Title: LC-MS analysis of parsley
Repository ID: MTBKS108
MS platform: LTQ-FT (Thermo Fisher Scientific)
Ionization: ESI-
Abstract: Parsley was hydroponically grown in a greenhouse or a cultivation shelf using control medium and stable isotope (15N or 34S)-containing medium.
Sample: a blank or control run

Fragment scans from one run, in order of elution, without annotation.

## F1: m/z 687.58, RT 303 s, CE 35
strong (>30%): 641.66 643.50
medium (5-30%): 541.94 642.87 597.56 541.19 687.58
weak (<5%): 664.62 669.33 551.85 529.05 612.76 630.77 554.44 599.70 614.57 595.76 655.88 678.76 623.02 668.45 560.58 625.82 442.29 308.95 569.24 613.57

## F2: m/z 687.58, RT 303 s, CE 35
strong (>30%): 642.77
medium (5-30%): 642.05 598.88 542.75 614.70 644.57 643.82 541.96 670.07 540.33
weak (<5%): 628.58 600.01 609.21 645.41 626.39 311.25 512.84 601.08 455.62 538.93 646.11 670.91 376.11 508.37 439.54

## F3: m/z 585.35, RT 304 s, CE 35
strong (>30%): 538.69 511.79 510.92 367.38
medium (5-30%): 494.74 541.39 495.81 554.88 440.56 542.46 540.65 561.62 344.89 438.30 539.80 409.28 514.37
weak (<5%): 496.68 566.84 505.39 322.89 395.11 528.23 486.33 406.90 567.60 451.94 509.01 585.70 547.88 557.66

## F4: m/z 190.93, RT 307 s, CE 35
strong (>30%): 146.92
weak (<5%): 102.84

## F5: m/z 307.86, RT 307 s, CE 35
strong (>30%): 263.80
weak (<5%): 217.90 219.87 261.01 235.86

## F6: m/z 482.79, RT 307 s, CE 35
strong (>30%): 336.94
medium (5-30%): 460.34 392.93 436.33 420.06 441.53 408.66 373.39
weak (<5%): 421.97 292.59 235.41 335.04 465.01 362.61 437.03 380.07 427.87

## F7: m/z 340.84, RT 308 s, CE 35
strong (>30%): 296.89
medium (5-30%): 294.89 322.80 250.96 190.90
weak (<5%): 313.02 184.06 198.10 252.84 243.77 279.14 278.25 312.29 321.99 266.87

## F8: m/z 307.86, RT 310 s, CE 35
strong (>30%): 263.88
weak (<5%): 260.96 218.01 262.00 219.88 289.93 245.67

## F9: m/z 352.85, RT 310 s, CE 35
strong (>30%): 262.85
medium (5-30%): 264.85 218.92 190.83 308.88
weak (<5%): 306.67 146.81 330.28 335.07 234.88 280.75 288.68

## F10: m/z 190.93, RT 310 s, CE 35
strong (>30%): 146.91

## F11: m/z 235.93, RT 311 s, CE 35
strong (>30%): 145.82
medium (5-30%): 192.00 191.34
weak (<5%): 101.82

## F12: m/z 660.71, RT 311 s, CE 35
strong (>30%): 352.97
medium (5-30%): 520.57 616.99 262.91 614.55 638.33
weak (<5%): 570.96 219.00 308.74 469.70 642.65 355.08 447.05 643.36

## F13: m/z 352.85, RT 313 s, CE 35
strong (>30%): 262.81
medium (5-30%): 264.97 218.82 191.06 308.88
weak (<5%): 306.90 146.87 334.93

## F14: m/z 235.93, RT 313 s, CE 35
strong (>30%): 145.90
medium (5-30%): 191.83
weak (<5%): 102.03

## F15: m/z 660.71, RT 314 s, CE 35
strong (>30%): 352.96
medium (5-30%): 570.68 262.94 218.86 591.23
weak (<5%): 655.71 598.74 594.00 617.34 526.83 638.36 569.91 628.59 190.65 354.04

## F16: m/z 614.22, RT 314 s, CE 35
strong (>30%): 523.69 522.73 494.90 578.20 524.98 468.11
medium (5-30%): 307.90 567.83 590.73 305.42 482.61 552.74 551.79 569.36 466.91 592.89 587.70

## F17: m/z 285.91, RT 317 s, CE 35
strong (>30%): 239.95
weak (<5%): 241.95 267.70 257.93

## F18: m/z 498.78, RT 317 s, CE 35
strong (>30%): 352.86 190.85
medium (5-30%): 408.84 408.20 411.24 264.97 452.98 475.95 481.09 364.89 436.67 454.26 452.17 262.71 498.94
weak (<5%): 454.95 426.10 351.21 455.81 429.83 146.93 313.32

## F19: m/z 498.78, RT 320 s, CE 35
strong (>30%): 353.05 190.92 408.76
medium (5-30%): 480.52 451.85 453.07 455.48 189.04 419.31 454.82 146.72 264.71 262.71
weak (<5%): 267.33 391.82

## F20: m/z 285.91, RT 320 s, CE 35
strong (>30%): 239.90
medium (5-30%): 241.94
weak (<5%): 267.94 211.76 224.00 270.90

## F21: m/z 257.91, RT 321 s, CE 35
strong (>30%): 213.95 239.94 212.11
medium (5-30%): 211.08 219.86 242.98 238.97 170.05 115.06 212.77 229.97

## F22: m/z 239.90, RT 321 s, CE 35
strong (>30%): 195.85
medium (5-30%): 151.96 221.83
weak (<5%): 177.03 225.03 212.41 210.15 213.16

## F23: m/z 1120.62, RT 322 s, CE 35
strong (>30%): 1074.52 1032.53

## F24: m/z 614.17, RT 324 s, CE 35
strong (>30%): 526.04 569.78 377.91 523.83 567.73 569.18 325.30 606.18 304.86 570.82 263.93
medium (5-30%): 306.07 585.95 469.57 540.76 215.95 435.82 598.92

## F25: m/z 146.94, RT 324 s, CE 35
strong (>30%): 102.90
weak (<5%): 129.05

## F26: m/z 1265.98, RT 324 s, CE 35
strong (>30%): 1119.33 1266.29 993.39 1106.51 1105.89

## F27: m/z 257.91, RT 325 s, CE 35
strong (>30%): 239.96 213.86 222.01
medium (5-30%): 229.89 239.16 210.93 212.06 191.90 241.17 243.33 228.01
weak (<5%): 215.00 219.97 212.90 196.19

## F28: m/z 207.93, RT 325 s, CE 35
strong (>30%): 163.77 145.93
medium (5-30%): 161.87
weak (<5%): 179.90 108.21 83.00

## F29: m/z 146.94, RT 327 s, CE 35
strong (>30%): 102.90

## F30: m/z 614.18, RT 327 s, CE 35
strong (>30%): 567.88 523.58 591.41 568.92 469.37 467.74 305.80
medium (5-30%): 467.06 569.90 507.78 355.14 525.67 526.95

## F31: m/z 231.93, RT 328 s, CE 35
strong (>30%): 187.95
weak (<5%): 143.82 215.20

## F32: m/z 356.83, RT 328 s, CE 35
strong (>30%): 294.93 312.80
medium (5-30%): 310.86 268.84
weak (<5%): 339.03 266.86 297.40 313.69 228.24 281.96 357.11 284.73 340.68

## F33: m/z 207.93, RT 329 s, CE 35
strong (>30%): 145.89 163.93
medium (5-30%): 163.16 161.92
weak (<5%): 180.21 93.99

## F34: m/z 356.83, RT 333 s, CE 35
strong (>30%): 294.93 312.82
medium (5-30%): 311.11 338.75 268.89
weak (<5%): 250.93 292.81

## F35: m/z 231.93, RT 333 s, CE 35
strong (>30%): 187.95
weak (<5%): 157.91 143.95 203.02 217.25

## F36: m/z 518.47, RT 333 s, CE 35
strong (>30%): 473.07 471.92 494.95 473.94 391.18 444.95
medium (5-30%): 490.30 305.06 474.72 446.20 226.86 327.30

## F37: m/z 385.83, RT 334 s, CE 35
strong (>30%): 339.92
medium (5-30%): 341.83
weak (<5%): 296.14 279.87 297.85 368.13 338.82 318.16 357.97 314.34

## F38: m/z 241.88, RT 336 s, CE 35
strong (>30%): 197.88
medium (5-30%): 153.90 195.99 223.99
weak (<5%): 226.93 224.96 214.07 181.62 124.04 89.81

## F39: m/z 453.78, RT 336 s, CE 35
strong (>30%): 307.95 363.80
medium (5-30%): 407.83 410.12 409.42 418.20 263.99 362.82 369.93 261.81
weak (<5%): 340.42 392.02 445.10 435.38 326.99 430.39 364.73

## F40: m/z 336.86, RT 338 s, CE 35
strong (>30%): 190.92 292.83
medium (5-30%): 146.90 291.01 262.78
weak (<5%): 318.97 207.12 246.81 314.99 274.81 244.95 249.12 239.34 189.11 307.20
